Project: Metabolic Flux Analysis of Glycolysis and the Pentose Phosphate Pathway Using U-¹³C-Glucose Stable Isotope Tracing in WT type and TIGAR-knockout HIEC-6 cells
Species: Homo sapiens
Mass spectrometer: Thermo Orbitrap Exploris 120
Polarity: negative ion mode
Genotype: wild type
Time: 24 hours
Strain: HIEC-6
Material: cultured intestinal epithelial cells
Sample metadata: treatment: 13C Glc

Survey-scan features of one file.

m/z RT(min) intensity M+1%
390.033 4.07 1.5e6 -
698.028 4.07 1.4e6 -
288.013 4.07 6.3e5 -
534.022 4.07 1.5e6 -
469.050 4.07 1.5e6 -
452.020 4.07 1.5e6 -
780.031 4.07 1.3e6 -
862.034 4.07 7.0e5 -
206.010 4.08 2.0e6 -
634.021 4.08 8.2e5 -
551.010 4.08 1.7e6 -
990.073 4.08 1.6e6 -
932.027 4.09 1.2e6 -
920.547 4.09 1.7e6 -
986.012 4.09 1.0e6 -
1003.553 4.10 1.1e6 -
1014.531 4.10 9.2e5 -
1014.029 4.10 1.8e6 -
106.784 4.10 1.2e6 -
537.017 4.11 1.2e6 -
88.672 4.11 1.0e6 -
223.027 4.11 1.2e6 -
158.260 4.11 5.1e5 -
76.256 4.12 6.4e5 -
99.006 4.12 5.4e5 -
306.021 4.12 5.4e5 -
938.081 4.13 1.4e6 -
223.012 4.13 8.9e5 -
72.009 4.13 5.7e5 -
97.784 4.13 4.8e5 -
97.672 4.13 1.6e6 -
1020.084 4.14 7.9e5 -
234.989 4.14 4.8e5 -
774.994 4.14 4.2e5 -
550.996 4.14 8.3e5 -
305.003 4.14 5.7e5 -
387.042 4.15 1.6e6 -
469.050 4.15 1.1e6 -
891.025 4.15 6.8e5 -
305.012 4.16 1.8e6 -
469.007 4.16 1.1e6 -
1003.553 4.16 5.3e5 -
973.028 4.17 1.6e6 -
552.021 4.17 5.6e5 -
933.029 4.18 5.5e5 -
137.759 4.18 4.7e5 -
937.003 4.18 4.4e5 -
117.258 4.18 4.1e5 -
225.024 4.18 2.0e6 -
305.013 4.18 1.7e6 -
306.020 4.18 4.4e5 -
964.055 4.18 4.1e5 -
263.012 4.18 4.0e5 -
822.006 4.19 8.9e5 -
944.509 4.19 5.1e5 -
387.043 4.19 1.2e6 -
469.051 4.19 9.1e5 -
96.757 4.19 4.5e5 -
200.973 4.19 3.1e5 -
904.009 4.20 1.1e6 40
740.003 4.21 1.0e6 -
850.023 4.21 4.8e5 -
591.025 4.21 5.5e5 -
1015.032 4.21 5.4e5 -
649.009 4.22 9.0e5 -
116.929 4.22 9.1e5 -
895.018 4.22 3.4e5 -
509.022 4.23 1.3e6 -
410.987 4.23 1.1e6 -
223.013 4.23 7.0e5 -
447.035 4.23 3.8e5 -
82.003 4.23 3.6e5 -
141.022 4.23 2.0e6 -
446.982 4.23 4.9e5 -
403.000 4.23 3.3e5 -
646.988 4.23 3.2e5 -
728.993 4.23 2.7e5 -
143.023 4.23 2.1e5 -
726.994 4.23 5.8e5 -
855.000 4.23 4.6e5 -
263.012 4.23 4.5e5 -
141.130 4.23 2.8e5 -
398.982 4.24 9.1e5 -
319.095 4.24 4.0e5 -
644.991 4.24 5.9e5 -
691.997 4.24 3.6e5 -
345.015 4.25 1.1e6 -
567.006 4.25 7.7e5 -
575.997 4.25 3.4e5 -
938.081 4.25 3.0e5 -
117.258 4.25 1.9e5 -
427.019 4.26 8.7e5 -
1026.010 4.26 7.5e5 -
119.017 4.26 4.0e5 -
143.024 4.26 2.5e5 -
862.004 4.26 6.8e5 -
780.001 4.26 4.5e5 57
903.507 4.26 4.4e5 -
400.977 4.26 3.2e5 -
306.020 4.26 2.7e5 -
551.068 4.26 2.5e5 -
480.985 4.27 1.7e6 -
944.007 4.27 7.7e5 -
731.012 4.27 7.5e5 -
70.449 4.27 4.6e5 -
716.062 4.27 2.6e5 -
645.989 4.27 8.4e5 -
813.015 4.27 5.3e5 -
447.035 4.27 3.1e5 -
283.029 4.27 3.0e5 -
563.986 4.28 1.2e6 25
492.990 4.28 1.0e6 -
727.992 4.28 6.9e5 -
485.003 4.28 3.5e5 -
318.974 4.28 3.1e5 -
483.987 4.28 2.7e5 -
218.958 4.28 2.5e5 -
996.989 4.28 5.0e5 -
130.087 4.29 3.7e5 -
317.977 4.29 1.5e6 11
562.988 4.29 6.4e5 -
873.985 4.29 6.1e5 -
914.986 4.29 5.4e5 -
791.982 4.29 5.2e5 53
551.060 4.29 3.5e5 -
1037.991 4.29 3.3e5 -
447.067 4.29 2.9e5 -
956.489 4.29 2.8e5 -
120.032 4.29 2.8e5 -
833.484 4.30 2.9e5 -
741.004 4.30 1.9e5 -
211.076 4.30 3.3e5 -
997.491 4.30 3.0e5 -
423.112 4.31 8.4e5 -
832.983 4.31 6.1e5 -
750.980 4.31 4.2e5 -
74.025 4.31 5.2e5 -
305.079 4.31 4.3e5 -
955.987 4.31 3.5e5 -
190.986 4.31 2.5e5 -
926.967 4.32 5.0e5 29
1008.969 4.32 4.8e5 -
885.965 4.32 3.5e5 -
424.116 4.32 2.1e5 -
141.024 4.32 4.1e5 -
223.012 4.32 2.6e5 -
860.995 4.33 2.0e5 -
874.486 4.33 2.7e5 -
739.063 4.34 3.3e5 -
821.066 4.34 2.8e5 31
709.979 4.34 2.5e5 -
979.949 4.34 1.9e5 -
223.028 4.34 5.8e5 -
833.957 4.34 2.9e5 -
238.969 4.34 2.2e5 -
832.960 4.34 2.1e5 -
411.051 4.34 2.0e5 -
141.021 4.35 7.5e5 -
657.060 4.35 3.7e5 -
844.964 4.35 3.7e5 27
482.980 4.35 3.5e5 -
166.034 4.35 3.2e5 -
493.054 4.35 3.1e5 -
967.968 4.35 2.6e5 -
855.000 4.35 2.3e5 -
574.054 4.36 1.6e6 18
141.014 4.36 8.3e5 -
191.984 4.36 6.7e5 -
100.040 4.36 4.8e5 -
410.048 4.36 1.3e6 -
820.063 4.36 1.1e6 -
902.066 4.36 5.9e5 31
492.051 4.37 2.0e6 -
738.060 4.37 1.5e6 -
656.057 4.37 1.5e6 -
236.977 4.37 4.4e5 -
984.069 4.37 4.0e5 -
195.061 4.37 2.4e5 -
118.051 4.37 2.0e6 -
328.045 4.37 7.2e5 -
85.004 4.37 3.8e5 -
351.067 4.37 3.4e5 -
762.021 4.37 2.1e5 -
200.054 4.37 1.4e6 -
803.962 4.37 2.1e5 -
680.018 4.37 1.9e5 -
116.972 4.39 7.1e5 -
200.054 4.40 1.4e6 -
116.929 4.40 7.3e5 -
216.099 4.40 2.1e5 -
201.025 4.42 7.0e5 -
762.961 4.42 2.1e5 24
89.024 4.42 3.5e5 -
751.954 4.42 2.3e5 -
249.016 4.43 2.1e5 -
114.949 4.43 2.1e5 -
696.989 4.43 2.0e5 -
194.906 4.43 2.6e5 -
118.041 4.43 2.1e5 -
335.148 4.43 2.1e5 32
167.066 4.44 2.5e5 -
223.028 4.44 5.9e5 -
191.984 4.44 5.3e5 12
778.992 4.44 2.0e5 -
190.986 4.44 2.0e5 -
154.062 4.45 2.7e5 -
166.984 4.45 2.0e5 -
208.119 4.45 3.3e5 10
106.981 4.46 2.1e5 -
836.014 4.46 2.1e5 26
566.043 4.46 4.9e5 -
196.994 4.46 4.8e5 -
648.046 4.46 4.2e5 26
305.075 4.46 3.6e5 -
672.008 4.46 3.3e5 16
754.011 4.46 3.0e5 19
730.049 4.46 1.9e5 -
119.017 4.47 1.1e6 -
261.053 4.47 9.3e5 8
221.031 4.47 7.8e5 -
484.040 4.47 5.0e5 13
238.031 4.47 4.5e5 -
172.958 4.47 3.8e5 -
215.065 4.47 1.3e6 6
320.034 4.47 8.2e5 8
402.037 4.47 7.2e5 13
290.088 4.47 4.4e5 13
92.034 4.47 4.1e5 -
178.984 4.47 3.5e5 -
109.041 4.47 3.5e5 -
250.985 4.47 2.8e5 -
189.966 4.47 2.6e5 -
179.056 4.47 2.6e5 -
417.048 4.47 2.5e5 -
663.057 4.47 2.3e5 -
499.051 4.47 2.1e5 -
249.987 4.47 2.0e5 -
196.994 4.47 7.8e5 -
581.054 4.47 2.4e5 -
154.947 4.48 1.2e6 -
88.040 4.48 9.6e5 -
172.958 4.48 6.4e5 -
139.043 4.48 4.1e5 -
259.091 4.48 3.5e5 -
83.025 4.48 2.8e5 -
251.076 4.48 2.1e5 -
72.009 4.48 2.0e5 -
332.090 4.48 1.9e6 11
251.063 4.48 1.4e6 -
335.090 4.48 1.1e6 13
257.076 4.48 4.6e5 -
237.091 4.48 4.5e5 -
417.092 4.48 3.0e5 -
256.091 4.48 2.2e5 -
428.064 4.48 2.0e5 -
260.086 4.48 2.0e5 -
245.043 4.49 1.8e6 7
322.113 4.49 1.8e6 19
248.053 4.49 4.5e5 -
188.984 4.49 4.4e5 -
487.178 4.49 4.3e5 -
503.140 4.49 4.1e5 -
205.018 4.49 3.2e5 -
495.056 4.49 2.5e5 -
406.082 4.49 2.0e5 -
258.987 4.49 2.9e5 -
167.044 4.50 1.9e6 -
314.110 4.50 1.6e6 -
421.137 4.50 1.3e6 17
275.032 4.50 5.6e5 -
79.957 4.50 2.6e5 -
753.199 4.50 2.2e5 -
589.189 4.51 6.1e5 27
99.056 4.51 4.8e5 -
245.972 4.51 4.7e5 -
757.240 4.51 4.0e5 -
813.221 4.51 4.0e5 -
98.025 4.51 3.2e5 -
101.934 4.51 2.8e5 -
925.291 4.51 2.7e5 -
839.245 4.51 2.5e5 -
649.215 4.51 2.0e6 23
203.087 4.51 1.7e6 -
115.921 4.51 1.1e6 -
731.218 4.51 9.9e5 27
348.048 4.51 7.3e5 -
347.051 4.51 7.2e5 -
99.950 4.51 5.4e5 -
82.030 4.51 5.2e5 -
262.001 4.51 4.7e5 -
199.986 4.51 3.1e5 -
671.195 4.51 2.6e5 -
662.169 4.51 2.0e5 -
349.046 4.51 2.0e5 -
100.934 4.51 2.0e6 -
101.072 4.51 1.9e6 -
146.059 4.51 1.7e6 -
84.045 4.51 1.5e6 -
395.116 4.51 1.2e6 18
563.167 4.51 1.2e6 20
244.974 4.51 1.2e6 9
817.266 4.51 1.1e6 29
182.987 4.51 7.3e5 -
494.117 4.51 6.3e5 -
985.317 4.51 5.1e5 39
493.120 4.51 4.3e5 -
981.272 4.51 2.1e5 -
125.036 4.52 1.0e6 -
899.269 4.52 4.7e5 30
295.102 4.52 4.2e5 -
329.087 4.52 2.2e5 -
86.025 4.52 1.9e5 -
201.071 4.52 1.4e6 -
330.024 4.52 4.3e5 -
335.095 4.52 3.8e5 -
243.976 4.53 1.2e6 -
477.119 4.53 8.3e5 -
727.173 4.53 4.8e5 23
261.003 4.53 2.6e5 -
357.077 4.53 2.1e5 -
78.279 4.53 1.9e5 -
158.939 4.53 1.8e6 -
645.170 4.53 6.8e5 29
585.149 4.53 4.1e5 -
417.098 4.53 3.4e5 -
667.152 4.53 3.3e5 -
809.176 4.53 2.8e5 -
559.122 4.54 6.6e5 -
641.125 4.54 5.2e5 17
391.071 4.54 4.8e5 -
499.101 4.54 4.7e5 -
331.050 4.54 3.8e5 -
581.104 4.54 3.2e5 -
723.128 4.54 2.9e5 -
663.107 4.54 2.7e5 -
203.020 4.54 7.6e5 -
249.047 4.54 5.5e5 -
167.044 4.55 1.7e6 -
499.218 4.55 7.9e5 -
145.066 4.55 7.5e5 -
413.053 4.55 6.4e5 15
309.068 4.55 4.0e5 -
257.075 4.55 1.9e5 -
473.074 4.55 4.5e5 -
495.056 4.55 4.4e5 19
555.077 4.55 4.1e5 20
577.059 4.55 3.4e5 -
637.080 4.55 3.2e5 20
154.947 4.56 6.1e5 -
196.994 4.56 2.5e5 -
719.083 4.56 2.4e5 21
743.045 4.56 2.2e5 28
146.065 4.56 1.8e6 -
89.024 4.56 5.3e5 -
114.934 4.56 5.2e5 -
99.926 4.56 2.8e5 -
551.032 4.57 5.1e5 20
232.925 4.57 2.3e5 -
221.031 4.57 1.9e5 -
117.929 4.57 1.6e6 -
387.026 4.57 1.4e6 12
154.947 4.57 1.0e6 -
633.035 4.57 4.6e5 19
314.930 4.57 4.3e5 24
656.997 4.57 4.2e5 19
173.093 4.57 3.2e5 -
82.954 4.57 3.1e5 -
410.987 4.57 2.4e5 15
398.982 4.57 2.4e5 -
298.130 4.57 2.3e5 -
218.942 4.57 2.0e5 -
305.023 4.58 2.0e6 10
223.020 4.58 1.4e6 -
195.906 4.58 9.2e5 10
236.953 4.58 9.0e5 -
272.883 4.58 6.8e5 -
469.029 4.58 6.3e5 19
223.028 4.58 6.2e5 -
114.949 4.58 5.2e5 -
196.994 4.58 4.1e5 -
192.911 4.58 3.2e5 -
176.895 4.58 3.1e5 -
480.985 4.58 2.9e5 -
178.984 4.58 2.7e5 -
739.000 4.58 2.4e5 -
117.929 4.58 1.3e6 -
172.958 4.58 5.3e5 -
399.980 4.58 3.9e5 -
118.927 4.58 3.3e5 -
574.994 4.58 3.1e5 -
316.979 4.58 2.1e5 -
271.001 4.59 6.0e5 -
481.983 4.59 5.6e5 -
317.977 4.59 4.7e5 -
160.936 4.59 1.3e6 -
142.925 4.59 3.2e5 -
238.969 4.59 2.1e5 -
201.026 4.60 6.7e5 11
209.155 4.60 4.2e5 -
168.043 4.60 2.2e5 -
